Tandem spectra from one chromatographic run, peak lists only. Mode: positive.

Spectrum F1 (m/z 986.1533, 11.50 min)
mz,intensity
87.0454,2
133.0887,7
166.0903,1
177.1152,4
247.2461,2
265.2567,3
283.2673,6
309.2837,71
310.2860,20
311.2919,3
353.3077,2
437.2527,2
481.2658,4
525.2927,4
525.3844,2
526.2963,2
569.3220,4
569.4088,3
613.3467,3
613.3954,2
613.4402,2
657.3931,1
657.4717,2
745.5281,2
983.1669,3
983.6750,5
984.1713,4
986.1494,100

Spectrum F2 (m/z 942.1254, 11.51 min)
mz,intensity
89.0622,1
121.1055,1
133.0881,3
177.1143,1
265.2551,2
283.2660,1
309.2837,62
310.2869,14
311.2939,3
353.3150,1
437.2364,2
481.2629,2
481.3585,1
525.2968,3
525.3742,2
526.2905,2
569.3251,2
569.4108,2
613.4352,1
657.4398,1
657.4745,1
745.5162,2
931.1328,1
931.6415,1
939.1421,2
939.6472,3
940.1507,1
942.1252,100

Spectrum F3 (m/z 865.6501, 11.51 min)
mz,intensity
253.2193,2
254.2249,2
255.2368,7
269.2554,2
283.2645,3
307.2687,2
308.2749,2
309.2827,5
310.2854,4
575.5176,1
862.5696,7
862.6764,2
863.0218,2
863.0781,7
863.5814,4
864.0757,3
865.6522,100

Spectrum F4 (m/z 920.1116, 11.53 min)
mz,intensity
109.1016,1
121.1032,1
133.0856,3
177.1146,1
236.2401,2
261.1393,1
265.2567,3
266.2580,1
287.1554,2
305.1591,1
307.2666,1
309.2829,53
310.2859,13
311.2893,3
349.1856,2
393.2101,1
481.2677,4
481.3580,1
525.2991,3
526.3011,1
569.3221,1
576.5818,3
577.5781,2
909.1168,1
917.1302,3
917.6204,3
918.1408,2
920.1124,100

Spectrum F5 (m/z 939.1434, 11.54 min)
mz,intensity
89.0610,3
133.0887,7
149.1327,2
177.1148,5
265.2556,5
309.2836,100
310.2858,20
311.2862,5
349.1872,2
393.2126,3
437.2440,3
438.2535,2
481.2640,2
481.3541,3
507.2890,2
525.2973,5
525.3846,2
526.2985,2
569.3318,4
569.4104,3
613.4381,2
614.4383,2
635.3372,2
657.4658,2
929.1680,2
935.6915,16
936.6946,9
939.1439,4

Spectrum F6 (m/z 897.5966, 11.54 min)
mz,intensity
89.0621,1
97.1003,1
131.0743,1
133.0904,3
177.1123,2
247.2476,2
265.2541,4
305.1602,2
309.2829,58
310.2855,17
311.2929,2
331.1805,2
393.2067,2
525.2915,2
525.3936,2
569.4118,2
570.4092,2
833.5948,2
893.6740,6
894.6711,4
895.1277,2
895.6168,2
897.5975,100

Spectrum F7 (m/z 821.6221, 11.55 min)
mz,intensity
253.2216,2
255.2356,2
256.2384,1
269.2502,1
283.2661,1
307.2710,1
308.2685,1
309.2829,2
310.2872,2
311.2941,1
818.5405,1
819.0449,1
819.5386,1
821.6220,100

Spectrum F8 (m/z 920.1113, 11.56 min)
mz,intensity
131.0723,1
133.0874,5
177.1104,1
261.1317,2
265.2540,3
266.2591,2
283.2643,1
291.2724,1
309.2232,2
309.2829,67
310.2878,13
311.2955,3
349.1901,2
353.3041,2
394.2210,1
437.2372,2
481.2647,3
481.3534,2
525.2916,3
525.3873,2
526.2959,2
569.4042,2
576.5781,2
613.4463,2
917.1325,2
917.6390,2
918.1313,2
920.1104,100

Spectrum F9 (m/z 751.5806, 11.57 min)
mz,intensity
101.0713,5
184.0761,40
611.5100,7
612.5164,3
748.5369,4
748.5834,8
749.5500,7
749.5999,5
751.5797,100

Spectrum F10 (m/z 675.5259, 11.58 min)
mz,intensity
86.0993,1
125.0019,2
184.0760,100
185.0790,3
293.2119,3
321.2447,4
355.2878,2
383.3216,3
447.3124,3
503.3761,1
559.4429,2
587.4722,2
588.4789,1
673.5117,3
675.5253,42

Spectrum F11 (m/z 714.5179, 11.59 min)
mz,intensity
95.0880,2
109.1021,3
121.1032,4
123.1186,2
135.1208,3
149.1356,2
173.1357,2
239.2388,4
261.2252,2
263.2400,2
282.2778,2
287.2069,1
304.2651,4
309.2854,2
313.2790,4
335.2574,4
337.2775,1
355.2928,2
383.3176,3
528.4794,1
573.4949,100
574.4979,39
575.5026,8
599.5106,12
600.5143,3
621.4964,5
711.9756,1
712.4764,1

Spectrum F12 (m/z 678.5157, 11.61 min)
mz,intensity
125.0023,2
184.0759,100
185.0794,6
293.2130,5
294.2152,1
321.2469,2
383.3196,3
384.3227,1
419.2811,3
587.4724,3
588.4750,2
675.5258,41
676.5295,19
678.5245,7

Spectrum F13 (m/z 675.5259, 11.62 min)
mz,intensity
86.0983,1
125.0019,1
155.1446,1
184.0756,100
185.0795,4
265.1808,2
293.2130,8
294.2164,1
321.2437,2
355.2897,3
381.3030,1
383.3201,6
384.3248,1
397.3015,1
419.2815,6
420.2882,1
559.4415,1
587.4719,5
588.4732,1
673.5078,2
675.5266,73

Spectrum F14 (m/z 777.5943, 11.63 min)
mz,intensity
86.0987,1
101.0751,1
125.0007,2
184.0755,100
185.0780,4
255.2344,1
269.2522,1
777.5947,32

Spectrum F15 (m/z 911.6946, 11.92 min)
mz,intensity
255.2353,6
256.2383,5
309.2860,4
310.2853,4
311.2916,2
907.7391,2
911.6909,100

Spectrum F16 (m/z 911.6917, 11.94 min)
mz,intensity
255.2354,11
256.2398,9
309.2853,9
310.2878,6
907.6183,4
911.6891,100

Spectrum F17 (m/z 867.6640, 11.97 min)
mz,intensity
255.2334,7
256.2376,9
310.2796,5
867.6653,100

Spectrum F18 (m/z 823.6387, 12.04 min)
mz,intensity
255.2339,2
256.2405,2
283.2661,1
309.2800,1
310.2847,1
823.6384,100

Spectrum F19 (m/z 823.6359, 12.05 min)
mz,intensity
255.2343,3
256.2361,2
283.2661,1
309.2814,2
310.2858,2
819.6913,1
820.5571,1
823.6364,100

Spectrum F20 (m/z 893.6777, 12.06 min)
mz,intensity
281.2498,4
282.2474,2
283.2670,2
307.2695,3
309.2824,7
310.2857,4
893.6808,100

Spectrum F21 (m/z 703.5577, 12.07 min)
mz,intensity
184.0735,13
293.2141,5
309.2784,5
321.2432,11
383.3185,7
405.3095,4
475.3437,7
587.4672,10
641.4161,4
700.4861,6
701.4907,12
701.5388,15
703.5552,100

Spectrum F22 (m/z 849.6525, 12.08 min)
mz,intensity
281.2497,3
282.2570,3
309.2838,4
849.6528,100

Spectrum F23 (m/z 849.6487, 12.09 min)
mz,intensity
281.2496,3
282.2586,2
309.2832,3
310.2846,3
849.6552,100

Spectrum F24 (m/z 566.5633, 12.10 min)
mz,intensity
236.2387,15
252.2732,12
254.2532,5
264.2720,100
265.2767,14
282.2841,15
283.2827,3
530.5320,3
548.5496,3

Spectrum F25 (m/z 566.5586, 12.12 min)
mz,intensity
236.2409,6
237.2419,4
252.2728,13
264.2728,100
265.2764,20
282.2843,20
283.2837,5
530.5413,6
548.5480,7

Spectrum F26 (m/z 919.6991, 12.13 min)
mz,intensity
269.2507,3
307.2614,4
309.2838,11
310.2890,8
919.6974,100

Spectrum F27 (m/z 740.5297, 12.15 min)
mz,intensity
107.0888,3
109.1044,2
121.1026,3
135.1216,5
175.1487,3
261.2241,3
263.2415,4
265.2535,2
306.2840,4
337.2791,3
411.3492,3
599.5109,100
600.5134,50
601.5169,14
602.5145,2
737.6058,5
740.5301,2

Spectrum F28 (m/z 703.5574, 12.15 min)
mz,intensity
155.1425,3
161.0677,2
184.0764,10
265.1834,4
293.2127,7
321.2420,10
322.2514,2
383.3216,5
411.3570,2
425.3309,3
437.3647,2
447.3136,5
448.3161,3
495.4510,2
587.4697,2
588.4631,2
615.4962,5
701.4984,5
703.5571,100

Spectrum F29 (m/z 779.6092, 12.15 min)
mz,intensity
184.0758,100
185.0803,4
779.6100,80

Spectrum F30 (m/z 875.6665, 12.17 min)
mz,intensity
269.2541,1
307.2672,2
308.2716,3
309.2815,4
310.2848,3
873.6357,1
875.6676,100

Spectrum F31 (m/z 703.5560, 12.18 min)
mz,intensity
146.9814,3
184.0749,11
237.2187,3
265.1794,3
293.2134,3
321.2438,10
383.3222,8
384.3194,3
409.3347,6
411.3467,3
447.3174,6
495.4374,4
511.4381,3
531.3994,5
533.4297,3
615.5084,3
701.4821,6
701.5448,6
703.5560,100

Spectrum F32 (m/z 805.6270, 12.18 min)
mz,intensity
184.0752,1
281.2522,1
282.2501,2
310.2836,1
805.6251,100

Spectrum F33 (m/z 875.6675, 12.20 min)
mz,intensity
269.2485,3
281.2467,1
307.2690,2
308.2697,2
309.2816,6
310.2872,3
575.5079,1
873.6353,1
875.6686,100

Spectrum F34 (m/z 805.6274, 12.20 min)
mz,intensity
184.0764,3
284.2729,1
661.4316,1
805.6271,100

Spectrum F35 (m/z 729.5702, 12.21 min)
mz,intensity
184.0782,3
255.2349,4
293.2080,3
309.2798,7
319.2291,10
320.2313,2
321.2375,3
409.3316,4
411.3589,3
437.3676,3
447.3219,2
473.3139,2
473.3438,3
557.4263,3
585.4546,2
613.4854,2
641.5173,2
727.5540,5
729.5711,100

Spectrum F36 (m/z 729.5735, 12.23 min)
mz,intensity
319.2277,8
321.2427,3
409.3351,5
411.3520,4
447.3163,3
473.3269,9
727.5598,5
729.5724,100

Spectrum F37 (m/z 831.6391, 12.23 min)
mz,intensity
307.2701,1
308.2682,1
309.2821,1
831.6431,100

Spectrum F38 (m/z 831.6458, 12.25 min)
mz,intensity
831.6421,100

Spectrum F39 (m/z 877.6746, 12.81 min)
mz,intensity
309.2793,5
310.2812,4
311.2933,1
877.6776,100

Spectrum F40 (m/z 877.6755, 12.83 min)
mz,intensity
309.2845,3
310.2817,3
877.6789,100

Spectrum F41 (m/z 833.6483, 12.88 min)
mz,intensity
310.2854,1
311.2943,1
833.6492,100

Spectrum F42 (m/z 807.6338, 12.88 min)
mz,intensity
807.4971,3
807.6342,100

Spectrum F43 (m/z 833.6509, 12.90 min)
mz,intensity
309.2792,2
310.2827,1
833.6494,100

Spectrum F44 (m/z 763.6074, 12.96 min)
mz,intensity
762.5245,2
763.6088,100

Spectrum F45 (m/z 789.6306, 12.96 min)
mz,intensity
606.6191,3
624.6258,2
789.6234,100

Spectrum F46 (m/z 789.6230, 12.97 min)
mz,intensity
184.0753,2
309.2831,1
606.6311,2
607.6152,1
787.6329,1
789.6229,100

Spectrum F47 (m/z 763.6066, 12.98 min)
mz,intensity
164.0112,4
309.2787,4
625.5269,4
760.6085,6
763.6077,100

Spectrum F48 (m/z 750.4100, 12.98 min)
mz,intensity
439.3803,2
709.2615,2
709.3828,100
710.2978,3
710.3858,52
711.3821,51
712.3848,16
713.3817,4
747.5828,8
748.5760,4

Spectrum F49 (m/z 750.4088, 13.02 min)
mz,intensity
184.0766,4
709.3822,100
710.3820,44
711.3811,46
712.3864,18
713.3846,4
747.6074,5

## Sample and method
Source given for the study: food metagenome
Mass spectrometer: maXis
Run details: food category: food_source_plant; method: C18 reverse phase UHPLC, ESI positive, Bruker maXis impact HD; setting: liquid; material: Infant_formula_NFS; extract: ethanol-water (9:1)
Project: GFOP - Food - Beverage - Data set 1
Tags: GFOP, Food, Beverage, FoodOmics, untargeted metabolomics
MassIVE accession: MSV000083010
